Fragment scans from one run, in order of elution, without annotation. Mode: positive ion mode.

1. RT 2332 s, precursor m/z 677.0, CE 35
Mass	Height
655.6	9999
648.9	1688
641.4	1216
614.5	2087
559.1	3430
454.9	2167
410.4	2157

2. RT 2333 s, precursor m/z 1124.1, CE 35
Mass	Height
1124.0	5009
1069.4	9999
992.1	4924

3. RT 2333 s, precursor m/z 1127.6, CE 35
Mass	Height
726.1	9999

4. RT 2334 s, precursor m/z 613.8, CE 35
Mass	Height
597.1	6557
577.6	4106
537.2	9999

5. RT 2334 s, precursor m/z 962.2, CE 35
Mass	Height
771.0	9999

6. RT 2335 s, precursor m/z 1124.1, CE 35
Mass	Height
697.5	9999

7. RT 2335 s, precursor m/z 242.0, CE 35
Mass	Height
242.1	762
224.2	3581
214.1	620
206.2	888
205.1	224
200.9	9999
199.8	392
154.1	854
149.1	168

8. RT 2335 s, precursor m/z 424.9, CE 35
Mass	Height
407.4	9999
384.1	3335
379.3	6679
323.5	2558
322.0	3152
146.2	1782

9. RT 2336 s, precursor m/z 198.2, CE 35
Mass	Height
180.2	1503
177.4	1883
175.6	547
162.6	441
156.9	5912
156.2	832
154.1	1910
142.2	674
139.2	1171
128.2	803
125.0	2795
120.8	3352
114.0	2741
112.8	675
110.9	2529
110.0	886
107.0	5361
100.2	654
97.0	9999
95.0	4304
93.0	3022
84.9	728
83.0	2700
80.9	4228
79.0	2654
68.7	1885
66.9	554
60.0	779

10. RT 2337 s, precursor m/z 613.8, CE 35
Mass	Height
614.1	2444
605.7	6811
595.6	9999
594.9	1599
576.4	1479
553.5	3051
536.1	3401
535.0	2213
516.8	4968
512.8	1817
463.9	5644
451.4	3403
363.3	2176
358.5	1391
265.3	2153
245.0	1930

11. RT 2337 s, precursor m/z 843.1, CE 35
Mass	Height
840.9	1975
824.7	3447
806.8	9999
796.4	1326
743.4	2324
709.4	6240

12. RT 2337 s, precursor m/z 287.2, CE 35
Mass	Height
269.7	2688
268.8	9999
266.6	2793
256.4	1136
251.3	980
246.0	2536
241.2	3486
231.2	458
227.3	5683
224.8	6703
223.0	3034
206.9	687
199.0	2759
161.0	556
128.7	600
111.3	729
108.9	553

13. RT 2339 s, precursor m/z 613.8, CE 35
Mass	Height
604.7	3034
596.4	9999
568.1	1710
517.3	9838
249.6	2849

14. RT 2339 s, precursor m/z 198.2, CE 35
Mass	Height
181.5	962
180.1	2352
163.1	975
162.2	1174
160.1	742
156.8	2215
155.9	763
154.8	1629
142.1	1200
139.1	1065
135.2	1171
128.2	1593
125.1	3401
123.3	763
121.0	3398
113.9	1064
110.9	3232
107.0	9789
105.9	732
100.1	4560
96.9	9999
95.1	8183
86.1	3869
83.0	8691
81.0	3205
78.9	1041
72.1	697
69.0	4455

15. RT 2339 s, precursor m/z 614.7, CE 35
Mass	Height
597.1	998
572.8	1327
571.8	3291
497.0	2529
472.9	9999
439.1	1326
431.2	886
358.3	1769
226.4	2636

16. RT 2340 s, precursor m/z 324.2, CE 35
Mass	Height
268.2	9999
212.1	200

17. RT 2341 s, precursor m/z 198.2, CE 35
Mass	Height
181.2	3947
180.1	3884
163.2	2600
156.9	514
156.2	1482
152.0	1532
142.1	851
139.1	2939
138.0	569
135.0	2018
128.2	4338
121.2	4797
120.0	1251
114.2	2373
110.9	4465
108.9	574
106.9	1368
99.9	1131
96.9	9999
94.8	3547
92.9	3886
86.0	908
82.8	1694
81.0	3332
78.8	751
70.1	511
69.0	1191

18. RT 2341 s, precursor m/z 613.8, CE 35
Mass	Height
597.2	2986
596.3	5927
590.4	1760
583.8	2018
576.6	2500
572.8	9999
566.7	1348
556.8	3515
515.6	4140
500.5	2905
487.2	2614
482.5	947
481.5	1047
464.5	4021
451.1	1169
420.7	752
337.2	1166
327.6	3066
256.8	922
219.3	1675

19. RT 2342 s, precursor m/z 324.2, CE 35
Mass	Height
306.2	152
268.2	9999
212.3	198

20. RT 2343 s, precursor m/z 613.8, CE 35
Mass	Height
605.5	6122
599.8	3320
596.3	9999
555.8	2262
545.0	9955
517.3	3278
455.1	5336

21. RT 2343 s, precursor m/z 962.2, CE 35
Mass	Height
962.1	8608
898.6	9999

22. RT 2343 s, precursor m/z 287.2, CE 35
Mass	Height
269.2	9999
262.8	2009
259.1	2356
252.0	375
245.9	3401
227.2	743
224.9	2110
223.1	661
216.3	918
211.4	1112
209.1	1752
199.2	1113
198.3	1070
193.2	2663
183.2	499
173.1	947
127.2	497

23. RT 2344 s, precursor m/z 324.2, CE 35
Mass	Height
268.2	9999
212.1	351

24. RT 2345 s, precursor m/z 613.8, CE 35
Mass	Height
614.0	9999
596.7	1184
596.0	2356
595.1	1604
553.3	1352
533.8	1120
455.1	1254
381.2	701
371.1	1749
180.1	1745

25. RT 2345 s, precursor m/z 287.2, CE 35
Mass	Height
270.9	4360
268.9	8134
266.5	7118
265.2	4165
245.8	1608
244.5	9999
241.0	2196
225.8	5004
225.1	2218
222.9	1406
170.3	4848
169.1	1605

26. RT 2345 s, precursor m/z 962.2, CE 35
Mass	Height
944.6	9999
823.9	2649
658.6	2661
621.7	4799

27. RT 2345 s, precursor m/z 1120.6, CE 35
Mass	Height
1083.8	6694
846.0	5585
791.7	9091
790.2	6699
397.2	9999

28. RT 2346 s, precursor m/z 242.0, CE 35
Mass	Height
225.2	3020
224.1	994
211.9	453
200.8	9999
172.2	502
159.0	748
158.1	1410

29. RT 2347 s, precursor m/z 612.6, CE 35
Mass	Height
612.9	809
604.4	3537
595.3	2016
594.6	9999
576.0	1228
515.9	1537
493.3	1359
485.4	497
465.6	1770

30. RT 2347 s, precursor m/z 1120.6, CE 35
Mass	Height
792.7	9999

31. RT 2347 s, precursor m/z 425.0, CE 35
Mass	Height
407.9	9486
401.8	9999
399.1	3313
384.2	9252
371.9	3462
349.3	3320
346.3	5629
317.3	3830
249.1	2190
243.9	2020
142.1	3574

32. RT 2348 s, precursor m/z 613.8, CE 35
Mass	Height
613.7	467
596.1	503
588.8	440
585.9	1291
583.2	9999
570.2	2490
309.4	1435

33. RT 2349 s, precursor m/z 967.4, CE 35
Mass	Height
931.7	2954
859.5	4951
842.1	9999
836.5	7114

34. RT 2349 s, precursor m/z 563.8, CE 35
Mass	Height
545.0	1554
535.7	1333
524.4	2812
499.1	9999
254.9	677
232.7	1423
197.1	1479

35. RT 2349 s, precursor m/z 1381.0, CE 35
Mass	Height
1381.3	8139
602.4	9999

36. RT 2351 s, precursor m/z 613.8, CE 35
Mass	Height
601.8	2678
596.2	2049
595.3	3039
584.0	9999
538.7	765
531.9	1831
425.5	1739
209.4	6811

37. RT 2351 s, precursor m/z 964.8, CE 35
Mass	Height
928.3	9999
927.1	1933
919.8	1593
918.8	4863
904.4	3530
662.2	3308

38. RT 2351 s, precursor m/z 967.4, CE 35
Mass	Height
909.1	2356
872.0	9999
831.5	1554
611.9	1252
560.4	4062
388.5	1399

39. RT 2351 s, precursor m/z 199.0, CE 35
Mass	Height
181.1	5117
180.5	1365
171.2	854
163.0	408
157.9	9999
156.3	534
142.2	703
138.4	674
135.1	1220
129.1	351
125.2	371
123.2	676
122.1	768
121.0	3029
111.0	4340
107.1	756
99.9	1936
97.0	2445
96.0	505
93.1	1959
86.2	1832
85.0	484
83.1	2157
82.1	402
81.1	1719
79.1	1053
73.9	506
69.0	592

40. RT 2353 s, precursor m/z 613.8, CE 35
Mass	Height
613.6	9999
604.3	1632
601.7	5771
596.1	1313
459.5	2033

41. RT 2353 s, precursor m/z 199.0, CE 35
Mass	Height
181.1	7680
157.8	9999
153.1	1111
143.3	273
139.2	1007
137.2	415
135.1	357
131.0	666
124.2	614
122.0	514
121.0	471
113.9	1289
111.5	312
110.9	2445
107.0	1079
104.9	763
96.9	2790
95.9	1026
94.9	2646
93.1	1753
85.9	539
85.1	404
82.9	846
82.0	450
81.0	1401
74.2	268
68.9	2333
67.1	483

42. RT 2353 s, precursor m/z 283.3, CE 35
Mass	Height
283.1	3396
265.3	9999
247.2	7255
245.1	526
241.9	501
241.2	2827
237.1	433
228.9	733
225.3	1424
210.9	925
207.1	993
199.0	808
194.7	829
185.3	1267
177.1	7265
171.2	716
166.5	343
163.1	1527
152.9	504
148.8	927
146.8	814
139.2	862
123.4	405
120.8	1012
114.9	335
111.1	733
109.0	808
94.9	695

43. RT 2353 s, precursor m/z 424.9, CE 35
Mass	Height
416.0	2925
407.2	9999
406.4	6552
398.4	4995
384.9	2268
378.3	2120
369.0	1233
363.3	2741
344.4	1974
322.8	3208
217.8	2291

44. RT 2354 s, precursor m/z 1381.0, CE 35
Mass	Height
1187.1	9999
1107.8	5839
445.2	8827

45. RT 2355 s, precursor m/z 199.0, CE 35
Mass	Height
180.9	7011
163.1	1139
158.0	9999
153.1	1095
143.3	1709
136.2	1520
129.3	1120
121.2	1175
112.0	2673
110.2	732
100.0	3654
96.8	4533
94.9	3903
92.9	4118
82.9	6718

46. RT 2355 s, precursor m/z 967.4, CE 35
Mass	Height
930.7	9999
789.0	9857

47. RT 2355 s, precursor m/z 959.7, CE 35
Mass	Height
959.4	2810
941.3	9999
836.8	4709
720.6	7109
693.9	4480
304.2	5590
280.9	3925

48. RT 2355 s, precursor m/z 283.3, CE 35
Mass	Height
266.9	562
266.1	256
265.4	9999
255.2	526
247.3	5068
242.0	1709
241.3	327
239.3	190
227.1	821
225.2	434
213.1	998
199.1	528
191.0	294
177.2	550
169.2	2812
163.2	410
149.1	329
140.8	191
138.7	243
137.4	291
135.2	1016
132.9	635
125.2	856
121.1	308
109.4	207
101.0	842
90.5	327
89.0	195

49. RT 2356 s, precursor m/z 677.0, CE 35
Mass	Height
658.5	9115
656.5	4206
567.3	9999
374.8	1515

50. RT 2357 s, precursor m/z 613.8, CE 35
Mass	Height
604.5	9999
596.2	3415
595.0	8969
566.9	7265
415.5	4599
403.6	8808
275.6	3137

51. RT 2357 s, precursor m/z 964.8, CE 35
Mass	Height
958.8	9999

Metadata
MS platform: LTQ-FT (Thermo Fisher Scientific)
This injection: blank injection
Data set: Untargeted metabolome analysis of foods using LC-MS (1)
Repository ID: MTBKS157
